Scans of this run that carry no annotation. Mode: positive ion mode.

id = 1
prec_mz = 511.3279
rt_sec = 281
m/z | Height
102.066 | 7.6
124.079 | 9.5
133.086 | 45.6
155.097 | 7.3
177.111 | 30.8
199.123 | 4.5
221.136 | 14.6
243.152 | 15.1
265.163 | 8.4
295.688 | 5.8
309.187 | 8.9
317.703 | 3.7
480.798 | 4.7
494.301 | 27.8
494.801 | 13.3
495.299 | 7.9
502.813 | 100.0
503.314 | 47.3
503.818 | 17.8
504.320 | 7.4
505.291 | 6.1
511.328 | 34.9

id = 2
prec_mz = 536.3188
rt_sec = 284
m/z | Height
124.080 | 11.4
133.085 | 45.7
155.097 | 7.8
177.111 | 54.1
221.137 | 49.8
230.153 | 8.1
243.148 | 13.7
265.164 | 10.8
287.175 | 9.6
309.191 | 8.6
516.310 | 18.2
516.815 | 22.8
524.827 | 82.7
525.329 | 100.0
525.833 | 35.8
526.332 | 10.3
527.306 | 12.7
527.801 | 9.4
533.340 | 42.9
533.841 | 44.5
534.341 | 15.5
536.319 | 9.4

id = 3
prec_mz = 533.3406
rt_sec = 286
m/z | Height
102.068 | 14.9
124.080 | 12.8
133.085 | 61.6
146.094 | 6.5
155.100 | 7.8
177.112 | 36.8
199.124 | 7.7
221.136 | 13.4
243.151 | 13.4
265.164 | 14.7
295.687 | 14.3
317.703 | 6.6
353.219 | 7.8
516.312 | 24.5
516.807 | 11.0
524.825 | 100.0
525.330 | 67.9
525.832 | 21.9
526.339 | 13.8
526.830 | 6.6
527.304 | 8.2
533.338 | 82.7

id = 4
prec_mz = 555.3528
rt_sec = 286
m/z | Height
102.066 | 12.1
124.079 | 15.6
133.084 | 48.2
146.089 | 7.2
177.110 | 25.1
199.124 | 8.3
221.137 | 17.2
222.138 | 8.7
243.151 | 7.9
265.166 | 7.8
274.183 | 8.3
295.688 | 7.5
538.326 | 21.5
538.831 | 17.2
539.332 | 9.5
546.842 | 100.0
547.342 | 63.8
547.842 | 26.6
548.343 | 12.8
549.305 | 11.2
549.819 | 8.2
555.353 | 81.7

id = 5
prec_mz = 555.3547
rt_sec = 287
m/z | Height
102.066 | 19.7
124.080 | 14.1
133.086 | 50.9
144.074 | 7.0
155.098 | 7.5
175.093 | 5.4
177.112 | 24.9
221.138 | 13.5
230.153 | 5.6
243.151 | 6.8
265.163 | 6.7
295.690 | 9.6
317.701 | 6.5
538.326 | 25.7
538.830 | 11.0
539.326 | 5.9
546.840 | 100.0
547.341 | 54.2
547.844 | 20.9
548.343 | 8.9
549.319 | 6.8
555.354 | 95.8

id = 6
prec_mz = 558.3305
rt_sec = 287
m/z | Height
102.067 | 40.0
124.080 | 30.0
133.086 | 86.1
144.077 | 11.7
177.112 | 34.4
199.125 | 17.1
221.137 | 21.8
243.151 | 16.5
265.166 | 21.7
295.691 | 14.0
538.324 | 27.7
538.831 | 17.9
539.327 | 11.8
546.840 | 74.7
547.342 | 66.2
547.845 | 46.1
548.348 | 13.9
549.820 | 12.2
555.353 | 66.5
555.853 | 100.0
556.358 | 48.4
558.339 | 12.9

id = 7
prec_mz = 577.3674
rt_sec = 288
m/z | Height
102.067 | 7.0
124.079 | 13.0
133.085 | 54.1
146.091 | 3.9
155.098 | 10.5
177.110 | 25.0
199.122 | 4.9
221.138 | 7.6
265.162 | 8.9
274.177 | 5.6
295.690 | 9.0
317.706 | 5.4
339.717 | 4.3
353.213 | 4.8
361.730 | 5.0
560.341 | 7.0
560.837 | 6.6
568.854 | 77.4
569.356 | 50.7
569.851 | 15.5
570.356 | 4.9
577.368 | 100.0

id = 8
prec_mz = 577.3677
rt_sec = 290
m/z | Height
102.067 | 16.6
124.081 | 12.5
133.086 | 55.3
146.093 | 8.4
155.100 | 7.0
177.111 | 12.1
221.137 | 6.9
243.151 | 4.3
265.161 | 7.0
287.172 | 6.0
295.695 | 5.8
317.705 | 5.3
339.719 | 5.8
560.340 | 13.5
560.845 | 6.4
568.855 | 82.9
569.354 | 54.4
569.859 | 22.0
570.360 | 5.1
571.332 | 8.1
571.816 | 6.0
577.367 | 100.0

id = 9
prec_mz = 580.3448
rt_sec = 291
m/z | Height
102.066 | 27.9
133.084 | 64.9
146.091 | 8.5
155.096 | 12.0
177.112 | 19.1
199.125 | 13.6
221.138 | 28.5
252.165 | 11.5
265.162 | 14.1
317.699 | 10.4
560.336 | 14.5
560.841 | 12.8
561.343 | 8.3
568.853 | 66.6
569.356 | 66.3
569.858 | 36.3
570.354 | 9.0
571.329 | 11.8
577.365 | 100.0
577.871 | 75.3
578.370 | 65.5
580.347 | 11.1

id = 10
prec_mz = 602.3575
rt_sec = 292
m/z | Height
102.067 | 5.1
124.078 | 6.5
133.085 | 24.2
155.097 | 6.7
177.111 | 21.1
221.138 | 6.9
243.150 | 4.7
295.686 | 10.3
353.222 | 4.6
546.847 | 5.9
569.358 | 5.1
582.349 | 4.9
582.847 | 6.9
583.359 | 6.3
590.869 | 56.0
591.365 | 28.0
591.867 | 23.7
592.366 | 5.4
599.379 | 100.0
599.883 | 63.0
600.383 | 38.3
602.354 | 5.5

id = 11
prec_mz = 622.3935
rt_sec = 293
m/z | Height
102.067 | 19.5
124.080 | 13.9
133.085 | 42.2
144.079 | 5.0
146.093 | 8.0
155.099 | 11.7
177.113 | 27.3
199.124 | 7.4
221.137 | 14.9
239.147 | 5.7
295.690 | 9.7
339.724 | 5.7
569.357 | 4.6
604.367 | 6.4
605.354 | 4.7
612.878 | 100.0
613.381 | 73.9
613.880 | 27.2
614.384 | 10.5
614.888 | 6.5
615.363 | 5.5
622.392 | 36.3

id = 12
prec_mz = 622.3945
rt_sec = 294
m/z | Height
102.065 | 14.8
117.089 | 5.8
124.081 | 5.9
133.085 | 49.4
134.088 | 7.1
146.093 | 9.9
155.095 | 9.2
177.111 | 28.1
194.141 | 4.3
199.124 | 7.5
221.137 | 10.2
317.710 | 7.2
361.729 | 5.8
397.242 | 4.3
604.366 | 6.9
604.865 | 4.3
612.880 | 100.0
613.382 | 47.1
613.880 | 26.4
614.384 | 7.7
615.871 | 5.5
622.398 | 47.5

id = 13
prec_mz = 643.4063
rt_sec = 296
m/z | Height
102.067 | 8.2
111.070 | 3.6
124.081 | 10.3
133.085 | 34.9
134.090 | 2.1
144.073 | 2.2
146.092 | 4.6
155.095 | 5.5
175.096 | 2.4
177.112 | 8.6
199.125 | 2.3
221.138 | 6.3
295.689 | 1.8
333.062 | 29.4
334.063 | 6.6
339.719 | 1.9
626.890 | 3.8
634.891 | 35.2
635.393 | 23.1
635.896 | 7.2
636.395 | 3.6
643.406 | 100.0

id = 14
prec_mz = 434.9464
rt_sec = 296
m/z | Height
102.067 | 21.6
124.081 | 11.9
133.085 | 81.2
146.095 | 12.7
155.100 | 25.6
166.090 | 9.2
177.111 | 100.0
188.102 | 10.4
199.125 | 41.8
221.138 | 68.9
243.151 | 27.6
265.165 | 21.1
266.172 | 10.6
270.844 | 11.4
287.173 | 9.2
309.196 | 13.2
353.218 | 13.2
417.921 | 11.9
423.933 | 14.3
424.256 | 9.5
428.776 | 9.2
429.283 | 10.9

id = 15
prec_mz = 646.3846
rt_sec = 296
m/z | Height
102.066 | 6.8
124.079 | 7.3
133.085 | 21.7
135.099 | 5.3
144.077 | 2.9
155.098 | 4.9
175.094 | 5.5
177.111 | 13.7
221.140 | 7.1
309.196 | 2.7
333.062 | 16.4
334.062 | 6.1
335.060 | 3.7
626.374 | 2.8
626.887 | 3.4
634.892 | 31.2
635.396 | 17.5
635.893 | 16.3
643.405 | 100.0
643.911 | 52.1
644.408 | 31.8
646.378 | 5.8

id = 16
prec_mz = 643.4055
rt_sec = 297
m/z | Height
102.066 | 6.7
111.069 | 3.7
117.090 | 5.6
124.081 | 5.5
131.070 | 3.8
133.085 | 46.9
144.076 | 3.9
146.093 | 6.4
155.099 | 7.3
175.094 | 3.4
177.113 | 14.0
179.126 | 3.2
221.135 | 4.8
265.164 | 3.7
333.064 | 17.0
334.063 | 4.4
626.374 | 5.4
634.895 | 44.2
635.390 | 21.0
635.894 | 10.6
637.388 | 3.9
643.408 | 100.0

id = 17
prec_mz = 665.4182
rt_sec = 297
m/z | Height
102.066 | 5.5
117.091 | 2.2
124.079 | 4.1
131.074 | 2.1
133.086 | 22.8
134.088 | 1.8
146.093 | 3.4
155.097 | 7.5
175.098 | 2.5
177.113 | 9.7
199.124 | 3.7
221.137 | 3.9
265.161 | 2.6
274.181 | 2.5
317.700 | 2.3
327.205 | 1.8
648.397 | 1.9
656.904 | 22.2
657.405 | 17.1
657.911 | 6.2
658.409 | 3.1
665.418 | 100.0

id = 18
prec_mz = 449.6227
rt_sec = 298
m/z | Height
102.066 | 24.7
124.080 | 17.9
131.067 | 13.2
133.085 | 100.0
146.095 | 13.1
155.098 | 67.6
177.110 | 87.2
178.115 | 16.2
188.099 | 12.3
199.125 | 68.9
221.137 | 87.6
243.150 | 39.4
265.163 | 42.7
287.171 | 13.0
295.690 | 17.2
309.187 | 18.1
397.246 | 13.3
430.329 | 91.8
431.332 | 30.4
438.271 | 30.7
438.944 | 12.1
443.945 | 12.7

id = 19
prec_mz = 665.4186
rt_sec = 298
m/z | Height
89.061 | 4.2
102.067 | 12.8
117.089 | 2.7
124.078 | 9.2
131.068 | 2.8
133.085 | 36.6
134.087 | 2.3
146.093 | 2.0
155.098 | 9.6
168.105 | 5.8
175.096 | 2.0
177.112 | 20.1
221.139 | 7.0
265.162 | 3.5
295.693 | 4.2
317.706 | 3.1
397.240 | 2.0
537.826 | 2.2
656.902 | 25.2
657.406 | 16.2
657.908 | 6.9
665.419 | 100.0

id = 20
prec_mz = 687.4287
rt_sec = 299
m/z | Height
102.064 | 2.7
113.059 | 2.1
117.089 | 2.5
124.079 | 5.1
131.069 | 1.9
133.084 | 23.2
146.092 | 2.8
155.097 | 4.9
168.106 | 2.8
175.094 | 3.6
177.110 | 13.1
178.113 | 3.5
221.137 | 2.2
295.692 | 2.7
317.710 | 2.0
333.060 | 2.3
468.169 | 1.8
670.396 | 3.8
678.920 | 18.7
679.421 | 7.8
679.919 | 4.7
687.432 | 100.0

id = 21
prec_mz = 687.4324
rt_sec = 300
m/z | Height
102.066 | 8.6
117.089 | 3.1
124.080 | 4.1
131.070 | 7.8
133.085 | 33.6
134.091 | 4.3
155.099 | 10.3
159.099 | 3.9
175.097 | 4.3
177.111 | 15.2
178.115 | 2.6
199.125 | 4.4
221.139 | 6.6
265.163 | 3.1
339.717 | 2.2
670.411 | 2.8
678.919 | 24.8
679.426 | 13.3
679.917 | 8.3
680.422 | 4.9
687.433 | 100.0

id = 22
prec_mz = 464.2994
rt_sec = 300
m/z | Height
102.066 | 14.3
124.080 | 13.4
133.085 | 100.0
146.092 | 15.2
155.098 | 25.4
177.111 | 79.4
190.123 | 8.7
199.125 | 49.0
221.137 | 61.6
222.144 | 12.8
243.151 | 54.5
265.164 | 23.6
279.845 | 9.7
287.176 | 16.3
295.691 | 9.3
300.191 | 10.7
309.191 | 17.8
397.240 | 12.8
447.272 | 9.3
452.947 | 58.8
453.282 | 39.1
458.957 | 15.5

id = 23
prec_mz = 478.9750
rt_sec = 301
m/z | Height
102.066 | 25.4
124.080 | 16.5
133.086 | 83.4
155.098 | 31.4
177.112 | 100.0
199.126 | 32.9
221.138 | 92.7
222.139 | 17.2
243.151 | 48.0
265.164 | 43.0
274.176 | 14.2
295.690 | 27.0
300.190 | 14.7
309.190 | 22.3
314.865 | 18.0
353.218 | 14.9
397.241 | 12.0
467.956 | 31.8
468.292 | 26.8
472.804 | 17.8
473.298 | 41.8
474.949 | 14.2

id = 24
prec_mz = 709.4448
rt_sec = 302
m/z | Height
102.067 | 5.8
124.079 | 12.5
131.070 | 7.1
133.086 | 31.7
134.089 | 4.9
146.096 | 4.7
155.099 | 15.2
164.102 | 8.0
168.108 | 4.4
177.112 | 23.5
178.122 | 3.9
219.126 | 3.6
221.136 | 12.2
265.165 | 5.7
274.178 | 4.8
700.933 | 31.1
701.432 | 17.0
701.945 | 8.9
702.432 | 5.1
709.444 | 100.0

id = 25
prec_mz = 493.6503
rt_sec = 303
m/z | Height
102.067 | 47.4
124.082 | 13.7
133.086 | 89.1
134.088 | 11.7
146.093 | 17.1
155.097 | 21.5
177.112 | 100.0
199.124 | 37.2
221.138 | 65.0
232.125 | 12.6
243.150 | 45.5
252.165 | 11.8
265.163 | 51.6
270.838 | 14.1
287.178 | 10.9
295.691 | 13.1
309.190 | 20.4
314.867 | 16.1
482.297 | 58.9
482.967 | 13.8
487.974 | 35.2
488.306 | 34.4

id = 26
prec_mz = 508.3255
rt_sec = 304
m/z | Height
102.067 | 21.8
124.080 | 24.7
133.085 | 67.5
146.091 | 15.8
155.097 | 23.8
177.111 | 100.0
199.125 | 31.1
221.138 | 61.5
243.150 | 31.0
252.165 | 15.2
265.164 | 61.4
300.193 | 17.7
309.188 | 14.3
314.864 | 14.7
317.703 | 12.3
353.215 | 13.2
397.239 | 14.5
496.973 | 55.2
497.308 | 37.3
502.984 | 54.6
503.314 | 34.4
508.328 | 13.7

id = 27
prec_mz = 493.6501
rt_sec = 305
m/z | Height
102.066 | 45.6
111.073 | 7.7
117.092 | 6.2
124.079 | 22.1
131.068 | 7.6
133.085 | 100.0
134.092 | 6.0
146.093 | 15.1
155.099 | 8.2
177.111 | 53.1
199.125 | 13.5
221.137 | 32.0
243.150 | 27.2
265.162 | 16.4
300.194 | 8.1
309.190 | 9.7
353.220 | 6.9
397.238 | 6.1
482.299 | 36.1
482.965 | 9.2
487.975 | 18.1
488.309 | 12.9

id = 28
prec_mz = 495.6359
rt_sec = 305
m/z | Height
102.067 | 39.6
124.080 | 23.0
133.084 | 100.0
146.094 | 13.4
155.101 | 41.7
177.112 | 62.6
199.124 | 32.8
221.136 | 68.5
232.128 | 18.9
243.151 | 59.9
265.163 | 20.9
270.840 | 12.2
287.174 | 12.4
309.188 | 16.9
317.703 | 15.8
397.235 | 10.4
482.301 | 31.5
482.965 | 16.1
487.974 | 19.4
488.306 | 32.6
488.972 | 11.4
489.964 | 13.0

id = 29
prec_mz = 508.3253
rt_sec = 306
m/z | Height
102.066 | 39.0
124.079 | 38.2
133.086 | 96.2
155.097 | 34.7
177.110 | 100.0
199.125 | 41.7
221.137 | 84.0
243.149 | 48.0
265.162 | 44.1
270.841 | 23.8
287.174 | 14.3
295.687 | 18.8
306.197 | 14.4
309.188 | 21.3
317.705 | 14.3
491.292 | 16.6
496.971 | 66.3
497.308 | 51.2
502.983 | 42.9
503.318 | 39.4
504.304 | 16.2
508.328 | 19.9

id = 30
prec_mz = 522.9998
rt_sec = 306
m/z | Height
102.066 | 26.1
124.078 | 17.9
133.085 | 86.0
146.093 | 21.7
155.099 | 24.8
177.111 | 70.7
199.123 | 37.6
221.137 | 48.9
243.150 | 33.6
252.164 | 14.6
265.162 | 24.9
287.174 | 14.0
295.692 | 13.5
300.191 | 15.6
511.651 | 53.7
511.980 | 54.5
512.318 | 16.5
516.829 | 13.7
517.325 | 100.0
517.658 | 57.9
517.994 | 36.4
522.999 | 18.7

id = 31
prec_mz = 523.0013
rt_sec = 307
m/z | Height
102.067 | 54.2
124.079 | 27.8
133.086 | 100.0
146.093 | 13.8
155.099 | 14.8
177.112 | 67.2
199.124 | 38.1
221.137 | 38.3
243.150 | 23.1
265.164 | 19.1
270.840 | 13.1
287.176 | 12.7
295.688 | 14.3
353.215 | 12.0
511.983 | 33.1
512.319 | 14.8
517.326 | 71.9
517.659 | 50.5
517.993 | 23.8
518.325 | 18.6
518.980 | 13.5
522.998 | 15.7

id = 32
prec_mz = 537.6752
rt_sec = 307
m/z | Height
102.067 | 35.3
124.080 | 25.3
133.085 | 100.0
155.099 | 24.1
177.111 | 72.6
199.123 | 30.9
221.137 | 46.6
243.149 | 31.1
265.165 | 18.8
270.837 | 17.3
295.691 | 20.6
300.190 | 15.9
309.193 | 11.3
344.218 | 17.8
526.327 | 44.4
526.656 | 31.8
526.996 | 20.9
532.001 | 92.8
532.335 | 81.4
532.668 | 52.1
533.000 | 21.9
537.674 | 21.9

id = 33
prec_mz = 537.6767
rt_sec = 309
m/z | Height
102.067 | 39.4
124.079 | 37.2
133.085 | 100.0
146.093 | 11.7
155.097 | 16.7
177.111 | 74.5
199.124 | 15.9
208.141 | 8.3
221.137 | 36.9
243.150 | 21.9
252.164 | 11.1
265.164 | 20.8
295.689 | 10.0
309.192 | 11.1
317.701 | 9.8
526.325 | 48.6
526.660 | 37.6
532.002 | 91.3
532.335 | 78.3
532.670 | 32.7
533.004 | 12.7
537.674 | 14.6

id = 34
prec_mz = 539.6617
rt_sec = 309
m/z | Height
102.066 | 25.4
124.080 | 15.2
133.086 | 100.0
155.100 | 13.7
177.112 | 65.2
199.124 | 21.0
221.136 | 52.8
230.152 | 12.2
243.151 | 31.0
265.165 | 19.2
271.169 | 12.6
295.689 | 13.4
305.863 | 14.6
309.189 | 13.0
526.325 | 27.9
526.661 | 16.9
526.991 | 14.6
531.998 | 75.2
532.336 | 76.0
532.669 | 20.0
537.674 | 24.0
538.010 | 12.0

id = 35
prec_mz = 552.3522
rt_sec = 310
m/z | Height
102.067 | 43.7
124.080 | 35.9
133.085 | 96.7
146.092 | 17.6
155.098 | 13.7
177.111 | 79.6
199.126 | 16.3
221.138 | 35.9
243.152 | 22.2
252.166 | 12.4
265.164 | 18.4
295.691 | 15.1
300.192 | 12.9
541.000 | 48.8
541.334 | 49.3
541.666 | 25.3
546.676 | 92.0
547.010 | 100.0
547.344 | 38.3
547.678 | 16.6
548.325 | 18.7
552.350 | 38.9

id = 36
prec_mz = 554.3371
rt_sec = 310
m/z | Height
102.067 | 21.5
124.079 | 18.2
133.085 | 48.1
146.093 | 10.1
155.097 | 13.1
168.104 | 9.3
177.112 | 43.9
199.123 | 10.0
221.137 | 35.6
243.149 | 13.6
265.166 | 12.6
295.691 | 12.9
397.241 | 8.8
540.998 | 35.7
541.331 | 17.1
541.667 | 13.6
546.675 | 100.0
547.010 | 49.9
547.343 | 25.8
547.678 | 18.4
552.352 | 23.1
552.684 | 25.1

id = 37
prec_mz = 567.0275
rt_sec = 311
m/z | Height
102.066 | 46.8
124.079 | 38.9
133.085 | 100.0
146.092 | 14.8
155.097 | 14.9
177.111 | 46.9
199.124 | 9.2
221.137 | 25.3
243.149 | 19.2
252.166 | 11.9
265.164 | 9.1
295.689 | 11.7
300.190 | 12.3
555.673 | 38.6
556.010 | 24.8
556.343 | 18.7
561.351 | 84.0
561.686 | 89.7
562.021 | 58.3
562.355 | 17.9
563.337 | 10.5
567.025 | 60.8

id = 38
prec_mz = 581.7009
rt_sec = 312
m/z | Height
102.067 | 22.9
124.079 | 22.0
133.085 | 54.7
146.091 | 13.5
175.093 | 8.7
177.112 | 54.4
199.126 | 15.4
221.139 | 23.8
243.149 | 15.5
252.165 | 10.1
265.163 | 16.3
295.686 | 13.6
349.892 | 12.7
570.347 | 21.1
570.681 | 12.4
571.014 | 14.4
576.026 | 87.1
576.360 | 100.0
576.695 | 42.0
577.029 | 20.9
577.679 | 15.2
581.702 | 65.7

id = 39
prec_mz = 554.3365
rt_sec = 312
m/z | Height
102.066 | 25.6
124.078 | 40.3
133.084 | 83.3
155.098 | 20.9
177.112 | 61.3
199.125 | 25.2
221.138 | 29.8
243.151 | 16.4
265.163 | 14.7
295.690 | 22.3
309.189 | 14.3
541.002 | 43.5
541.337 | 24.3
541.674 | 14.6
546.675 | 100.0
547.008 | 82.3
547.347 | 23.4
547.681 | 13.7
548.010 | 14.1
551.325 | 13.4
552.351 | 25.0
552.683 | 44.9

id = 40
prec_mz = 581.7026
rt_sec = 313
m/z | Height
102.067 | 24.2
111.072 | 6.1
124.080 | 20.2
133.085 | 100.0
146.092 | 14.5
155.098 | 15.5
177.111 | 33.8
221.136 | 19.3
243.149 | 9.9
265.164 | 12.9
295.690 | 13.1
305.868 | 7.3
349.891 | 6.1
570.350 | 23.6
570.683 | 20.7
571.023 | 12.7
576.026 | 72.6
576.362 | 60.2
576.697 | 44.5
577.032 | 12.0
577.676 | 9.9
581.701 | 43.6

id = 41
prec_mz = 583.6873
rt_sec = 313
m/z | Height
102.066 | 25.2
124.080 | 18.2
133.085 | 62.6
146.093 | 13.5
155.098 | 14.6
177.112 | 41.0
199.124 | 11.9
221.137 | 29.7
243.152 | 13.7
265.165 | 17.0
274.176 | 10.6
339.714 | 10.9
570.350 | 28.3
570.682 | 24.0
571.021 | 12.5
576.027 | 100.0
576.360 | 80.6
576.692 | 31.2
577.030 | 15.3
577.368 | 12.5
581.701 | 78.2
582.037 | 56.5

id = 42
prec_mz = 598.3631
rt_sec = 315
m/z | Height
102.067 | 17.6
124.081 | 29.3
133.085 | 60.9
134.088 | 8.2
146.093 | 10.3
155.099 | 16.8
177.112 | 51.8
221.138 | 14.3
243.154 | 10.6
265.164 | 12.1
295.690 | 10.6
317.699 | 8.3
585.025 | 18.7
585.361 | 23.7
585.698 | 9.9
590.701 | 100.0
591.036 | 75.0
591.370 | 46.9
591.707 | 21.0
592.036 | 8.7
596.377 | 88.1
596.713 | 64.4

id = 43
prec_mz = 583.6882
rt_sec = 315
m/z | Height
102.066 | 26.1
124.080 | 26.6
133.085 | 100.0
146.094 | 11.4
155.098 | 16.3
177.111 | 57.2
199.121 | 25.6
221.138 | 64.8
265.167 | 16.1
309.190 | 13.3
349.891 | 15.7
353.219 | 13.5
570.344 | 18.2
570.687 | 14.6
576.025 | 86.2
576.362 | 82.8
576.697 | 26.9
577.025 | 12.6
577.358 | 14.3
580.678 | 13.1
581.702 | 73.1
582.037 | 34.3

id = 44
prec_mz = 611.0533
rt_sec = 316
m/z | Height
102.067 | 28.6
124.080 | 20.1
131.070 | 7.4
133.085 | 100.0
146.093 | 15.0
155.099 | 18.9
168.105 | 8.6
175.094 | 8.1
177.111 | 48.9
221.138 | 23.3
243.150 | 13.3
265.164 | 10.4
599.697 | 11.1
600.037 | 9.8
605.378 | 92.0
605.712 | 81.3
606.045 | 43.2
606.379 | 15.5
606.711 | 8.5
607.031 | 8.9
607.368 | 7.2
611.054 | 73.9

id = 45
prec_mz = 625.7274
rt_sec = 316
m/z | Height
102.067 | 29.2
117.090 | 7.6
124.080 | 21.4
131.071 | 4.3
133.086 | 100.0
144.079 | 5.1
146.093 | 18.7
155.098 | 10.7
168.106 | 5.4
177.111 | 33.4
178.114 | 4.1
221.137 | 10.7
265.163 | 5.1
295.691 | 8.2
614.374 | 10.1
614.716 | 4.5
620.053 | 55.6
620.385 | 37.5
620.718 | 24.3
621.053 | 7.3
622.039 | 5.1
625.729 | 63.8

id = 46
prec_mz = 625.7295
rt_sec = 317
m/z | Height
102.067 | 22.9
124.079 | 38.3
133.086 | 75.5
134.087 | 9.7
146.092 | 19.6
155.098 | 17.5
175.095 | 7.0
177.111 | 39.1
199.126 | 12.3
221.138 | 10.4
243.150 | 7.3
265.164 | 7.9
295.694 | 7.9
317.707 | 9.5
349.890 | 6.7
591.034 | 6.7
614.376 | 10.3
620.053 | 86.9
620.388 | 65.5
620.720 | 50.4
621.059 | 23.4
625.730 | 100.0

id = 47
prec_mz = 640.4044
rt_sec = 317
m/z | Height
102.068 | 14.0
115.075 | 4.3
124.079 | 18.7
133.086 | 65.5
134.090 | 6.7
146.092 | 14.5
155.098 | 12.5
175.098 | 4.6
177.112 | 27.5
221.139 | 14.4
265.164 | 7.6
295.687 | 5.6
309.191 | 6.9
379.237 | 5.8
629.050 | 7.3
629.391 | 11.5
634.729 | 50.1
635.062 | 56.6
635.395 | 28.9
635.732 | 12.2
636.070 | 7.2
640.403 | 100.0

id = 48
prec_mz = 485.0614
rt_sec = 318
m/z | Height
102.066 | 37.2
124.079 | 24.4
133.085 | 100.0
146.092 | 23.5
155.098 | 27.1
168.106 | 20.1
177.112 | 97.6
188.099 | 12.0
199.124 | 51.4
221.137 | 79.1
243.149 | 41.0
254.138 | 11.6
256.159 | 17.2
265.164 | 30.0
266.165 | 12.0
274.177 | 11.6
300.191 | 16.9
309.188 | 16.3
353.214 | 16.6
472.291 | 11.8
476.301 | 17.5
476.545 | 12.5

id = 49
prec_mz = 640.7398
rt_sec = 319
m/z | Height
102.066 | 42.6
117.091 | 7.0
124.080 | 42.5
131.070 | 7.5
133.086 | 94.3
134.090 | 8.4
146.094 | 15.6
155.098 | 20.4
177.112 | 54.7
221.137 | 20.0
243.149 | 9.3
252.164 | 8.8
265.163 | 7.2
317.704 | 8.3
629.052 | 12.2
629.390 | 12.7
634.728 | 60.4
635.064 | 66.5
635.396 | 40.8
635.730 | 31.9
636.387 | 7.4
640.736 | 100.0

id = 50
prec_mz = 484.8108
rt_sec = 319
m/z | Height
102.067 | 17.8
124.081 | 27.5
133.085 | 82.6
144.078 | 13.0
146.092 | 14.2
155.097 | 28.9
166.087 | 17.0
168.108 | 13.5
177.112 | 100.0
199.125 | 30.9
208.136 | 14.1
221.137 | 71.2
230.151 | 13.3
243.150 | 42.6
265.165 | 38.8
270.839 | 11.8
287.174 | 15.7
309.185 | 16.3
314.864 | 20.2
353.217 | 12.1
476.297 | 13.5
476.546 | 12.8

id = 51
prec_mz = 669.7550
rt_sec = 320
m/z | Height
102.067 | 20.1
111.074 | 6.7
113.061 | 5.9
124.080 | 14.1
133.086 | 47.9
134.088 | 7.4
146.092 | 11.1
155.097 | 8.4
166.087 | 5.1
168.106 | 4.8
175.095 | 6.4
177.111 | 25.1
199.124 | 4.8
221.138 | 9.9
265.166 | 5.6
309.189 | 5.5
664.080 | 38.4
664.415 | 40.6
664.748 | 28.0
665.080 | 12.7
665.746 | 4.8
669.755 | 100.0

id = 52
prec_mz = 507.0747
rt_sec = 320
m/z | Height
102.067 | 42.2
124.081 | 22.4
133.085 | 98.6
146.092 | 31.8
155.098 | 35.3
177.111 | 100.0
199.124 | 24.0
221.137 | 83.2
243.151 | 19.5
256.161 | 15.5
265.166 | 34.1
274.182 | 13.3
287.176 | 12.5
295.691 | 25.6
300.190 | 18.9
309.193 | 16.8
317.706 | 14.7
353.218 | 11.8
459.275 | 15.7
498.312 | 22.7
498.558 | 20.3
498.808 | 16.0

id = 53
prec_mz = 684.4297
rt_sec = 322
m/z | Height
102.068 | 16.4
117.090 | 6.8
124.080 | 25.4
131.068 | 9.4
133.085 | 68.8
134.087 | 8.3
146.093 | 15.0
155.099 | 15.0
175.096 | 5.4
177.112 | 41.0
199.125 | 5.9
221.136 | 9.1
309.193 | 5.7
361.730 | 6.4
673.066 | 5.4
673.388 | 5.1
678.758 | 37.4
679.088 | 31.9
679.422 | 19.8
679.758 | 7.6
680.413 | 10.2
684.429 | 100.0

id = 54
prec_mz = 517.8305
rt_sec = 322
m/z | Height
102.067 | 30.0
124.080 | 22.7
133.085 | 100.0
146.092 | 22.1
155.099 | 23.6
177.111 | 79.7
199.123 | 32.3
221.137 | 74.4
243.151 | 43.1
265.164 | 28.9
270.839 | 15.3
295.691 | 16.9
300.191 | 18.2
309.189 | 14.5
314.864 | 13.0
317.704 | 10.6
339.718 | 9.9
505.056 | 9.6
509.316 | 19.5
509.567 | 21.8
509.818 | 16.4
513.828 | 16.0

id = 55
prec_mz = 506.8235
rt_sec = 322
m/z | Height
102.065 | 19.8
124.078 | 27.1
133.085 | 96.8
155.098 | 24.3
177.112 | 100.0
199.123 | 64.6
221.137 | 86.5
243.147 | 67.4
265.164 | 45.6
270.844 | 13.5
274.178 | 14.6
287.177 | 16.9
295.690 | 16.0
300.188 | 16.0
305.866 | 23.3
309.190 | 20.3
315.197 | 16.2
350.975 | 16.5
353.216 | 14.1
498.311 | 20.0
498.563 | 14.7
499.065 | 16.1

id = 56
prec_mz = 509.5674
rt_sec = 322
m/z | Height
102.065 | 15.8
124.080 | 30.1
133.085 | 100.0
146.092 | 20.0
155.098 | 33.2
177.112 | 91.8
199.124 | 32.7
221.137 | 66.7
243.151 | 44.4
256.163 | 15.7
265.161 | 26.7
270.838 | 16.4
276.150 | 17.3
285.851 | 15.1
287.178 | 14.1
295.690 | 13.9
309.188 | 26.8
339.714 | 13.2
344.217 | 13.5
353.218 | 18.7
498.564 | 15.3
503.308 | 23.8

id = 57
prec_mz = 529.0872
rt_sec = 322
m/z | Height
102.067 | 28.3
124.079 | 32.9
133.085 | 100.0
146.094 | 16.4
155.099 | 27.0
177.111 | 99.5
199.124 | 35.7
221.137 | 42.7
243.148 | 31.4
265.162 | 31.2
295.689 | 14.1
300.191 | 12.7
309.189 | 19.1
317.702 | 15.7
335.216 | 14.2
339.716 | 17.8
397.242 | 10.8
520.324 | 20.1
520.575 | 20.0
520.825 | 16.7
524.579 | 24.2
524.829 | 24.2

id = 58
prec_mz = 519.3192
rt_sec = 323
m/z | Height
102.066 | 30.2
124.079 | 35.8
133.085 | 90.9
146.091 | 13.1
155.098 | 21.9
177.111 | 100.0
178.116 | 12.5
199.123 | 20.6
221.137 | 62.9
222.139 | 11.1
243.150 | 29.4
256.164 | 14.7
265.164 | 24.2
270.840 | 16.7
295.689 | 16.0
300.190 | 17.7
309.189 | 17.7
344.219 | 11.6
353.218 | 11.3
509.315 | 18.6
509.562 | 15.6
510.065 | 16.5

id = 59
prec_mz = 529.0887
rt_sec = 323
m/z | Height
102.067 | 21.2
124.080 | 40.5
133.085 | 100.0
134.089 | 9.4
146.093 | 15.9
155.099 | 21.5
177.111 | 65.0
199.123 | 21.3
221.137 | 34.1
243.150 | 25.4
265.163 | 21.1
270.842 | 9.7
295.691 | 9.2
300.189 | 12.1
314.863 | 9.8
317.702 | 19.6
335.217 | 9.3
520.322 | 15.6
520.575 | 11.9
524.578 | 18.9
524.834 | 14.3
525.083 | 12.2

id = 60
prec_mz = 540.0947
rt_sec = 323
m/z | Height
102.066 | 29.9
124.080 | 26.8
133.085 | 100.0
146.093 | 14.5
155.098 | 25.5
177.112 | 84.4
199.125 | 21.3
221.138 | 65.7
243.151 | 38.7
265.165 | 26.0
295.687 | 17.9
300.191 | 20.3
309.190 | 17.3
317.700 | 14.2
339.714 | 20.4
361.729 | 14.2
531.328 | 26.2
531.583 | 28.8
531.829 | 16.8
535.588 | 23.4
535.839 | 25.1
536.087 | 19.1

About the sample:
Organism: Homo sapiens
MS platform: maXis
Study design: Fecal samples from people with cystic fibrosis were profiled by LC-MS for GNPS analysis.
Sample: clinical group: cystic fibrosis; material: feces
Title: CF Fecal study
Accession: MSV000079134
